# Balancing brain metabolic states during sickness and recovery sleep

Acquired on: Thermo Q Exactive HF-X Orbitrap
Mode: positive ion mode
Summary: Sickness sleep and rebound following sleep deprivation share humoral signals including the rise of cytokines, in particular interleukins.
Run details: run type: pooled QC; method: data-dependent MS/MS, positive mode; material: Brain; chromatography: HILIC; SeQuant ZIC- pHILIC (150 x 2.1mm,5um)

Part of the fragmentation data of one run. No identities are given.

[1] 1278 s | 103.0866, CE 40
93.7113 / 39%
82.2349 / 39%
66.3587 / 35%
59.0605 / 100%

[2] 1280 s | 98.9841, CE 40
98.9841 / 100%
82.0650 / 5%
81.9182 / 3%
81.0700 / 3%
72.0596 / 2%
71.0492 / 5%
58.0650 / 3%
56.0497 / 4%

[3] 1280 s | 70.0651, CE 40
70.0651 / 100%
70.0399 / 6%

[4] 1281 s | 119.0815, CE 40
119.0846 / 51%
91.0542 / 100%
73.9629 / 5%
58.0186 / 5%

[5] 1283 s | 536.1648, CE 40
503.1062 / 16%
415.0337 / 14%
359.0298 / 7%
344.9760 / 19%
299.0615 / 100%
283.0294 / 17%
281.0509 / 14%
266.9998 / 12%
265.0193 / 6%
241.8030 / 5%
239.0943 / 10%
232.8266 / 6%
225.0425 / 8%
167.0703 / 6%
167.0554 / 38%
149.0451 / 22%
91.0570 / 28%
73.0468 / 33%

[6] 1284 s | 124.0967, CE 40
107.0603 / 21%
83.0602 / 100%
60.0711 / 8%

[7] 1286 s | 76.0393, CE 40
59.0366 / 100%

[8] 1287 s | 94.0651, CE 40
94.0651 / 100%

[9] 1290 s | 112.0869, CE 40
112.0872 / 41%
100.1012 / 23%
95.0604 / 100%
84.0805 / 21%
71.0683 / 28%
70.0652 / 31%
68.0494 / 21%
57.0447 / 61%

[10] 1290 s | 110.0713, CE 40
110.0717 / 100%
82.0727 / 16%
82.0655 / 18%

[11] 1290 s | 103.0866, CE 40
81.8145 / 95%
61.0313 / 99%
59.0492 / 88%
55.4938 / 100%
55.1429 / 100%

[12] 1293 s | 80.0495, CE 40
80.0494 / 100%
53.0388 / 1%
